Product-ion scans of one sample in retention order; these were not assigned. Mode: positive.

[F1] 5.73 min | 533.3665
533.364: 100% | 531.375: 8% | 530.356: 4% | 525.281: 4% | 425.127: 5% | 337.099: 7% | 323.152: 4% | 306.292: 4% | 273.145: 4% | 260.192: 5% | 250.139: 6% | 211.147: 6% | 200.052: 5% | 191.173: 4% | 178.987: 6% | 143.106: 4% | 133.058: 6% | 117.090: 5%

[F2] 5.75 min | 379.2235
379.223: 49% | 377.236: 9% | 377.204: 13% | 323.159: 12% | 305.153: 16% | 285.055: 7% | 267.114: 9% | 249.147: 8% | 249.090: 18% | 239.142: 21% | 223.072: 7% | 219.086: 6% | 199.136: 10% | 193.030: 17% | 193.013: 17% | 175.017: 100% | 141.158: 7% | 89.045: 8%

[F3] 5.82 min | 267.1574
267.153: 100% | 265.198: 14% | 251.190: 11% | 250.202: 19% | 249.218: 24% | 247.176: 20% | 239.985: 11% | 231.217: 31% | 211.068: 15% | 183.128: 14% | 167.102: 13% | 167.090: 13% | 147.817: 5% | 98.976: 14% | 95.081: 14%

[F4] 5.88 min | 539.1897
523.357: 35% | 523.316: 39% | 523.270: 34% | 505.355: 37% | 347.088: 35% | 341.187: 34% | 337.100: 100% | 308.182: 44% | 284.111: 53% | 283.174: 38% | 263.239: 42% | 233.090: 51% | 228.151: 45% | 205.040: 59% | 170.155: 39% | 149.033: 35% | 145.098: 42% | 143.080: 40%

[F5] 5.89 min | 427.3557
425.292: 21% | 379.165: 22% | 375.234: 18% | 357.182: 18% | 357.053: 21% | 314.104: 15% | 310.299: 18% | 309.293: 16% | 308.298: 100% | 308.270: 52% | 285.151: 26% | 258.198: 27% | 248.211: 21% | 163.151: 17% | 163.080: 19% | 161.098: 24% | 108.093: 16% | 102.094: 18%

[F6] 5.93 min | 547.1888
545.287: 7% | 371.245: 5% | 338.111: 22% | 337.190: 10% | 337.104: 100% | 337.052: 6% | 337.036: 6% | 317.190: 5% | 286.064: 4% | 276.106: 4% | 267.164: 5% | 233.079: 18% | 149.062: 4%

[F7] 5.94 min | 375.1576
369.150: 11% | 360.246: 8% | 355.289: 9% | 335.166: 8% | 275.059: 8% | 261.145: 9% | 227.130: 10% | 205.207: 11% | 198.085: 9% | 191.081: 11% | 163.070: 8% | 150.048: 15% | 149.060: 100% | 149.037: 15% | 148.981: 8% | 138.116: 9% | 117.076: 7% | 93.067: 10%

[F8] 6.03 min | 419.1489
417.240: 7% | 417.209: 9% | 367.309: 5% | 355.307: 7% | 296.212: 6% | 254.085: 15% | 253.085: 100% | 209.058: 20% | 189.110: 8% | 173.084: 7% | 171.068: 5% | 163.077: 18% | 153.069: 5% | 150.065: 12% | 149.056: 31% | 125.086: 7% | 121.099: 5% | 105.035: 7%

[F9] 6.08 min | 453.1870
453.186: 100% | 451.281: 10% | 450.168: 4% | 435.288: 4% | 331.154: 13% | 295.070: 5% | 289.102: 4% | 285.075: 5% | 237.023: 3% | 229.081: 4% | 210.121: 6% | 194.096: 4% | 177.120: 4% | 163.078: 4% | 160.968: 5% | 149.067: 4% | 105.031: 5% | 100.117: 5%

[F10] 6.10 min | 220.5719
215.028: 19% | 197.005: 11% | 175.019: 5% | 163.074: 100% | 163.039: 28% | 148.991: 17% | 106.038: 14% | 105.034: 26%

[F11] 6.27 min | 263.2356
259.132: 34% | 258.166: 38% | 257.144: 26% | 245.223: 100% | 242.214: 32% | 220.210: 31% | 193.114: 29% | 179.105: 32% | 177.149: 17% | 175.151: 27% | 169.003: 12% | 159.121: 42% | 147.106: 43% | 109.100: 33% | 96.079: 32% | 95.084: 46% | 91.058: 40%

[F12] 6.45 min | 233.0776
233.075: 100% | 215.030: 6% | 154.086: 8%

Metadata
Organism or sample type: Homo sapiens
Instrument: maXis
Clinical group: deceased
Treatment: decomposition of donor body outdoors
Material: skin swab
Extract: 80% methanol
Method: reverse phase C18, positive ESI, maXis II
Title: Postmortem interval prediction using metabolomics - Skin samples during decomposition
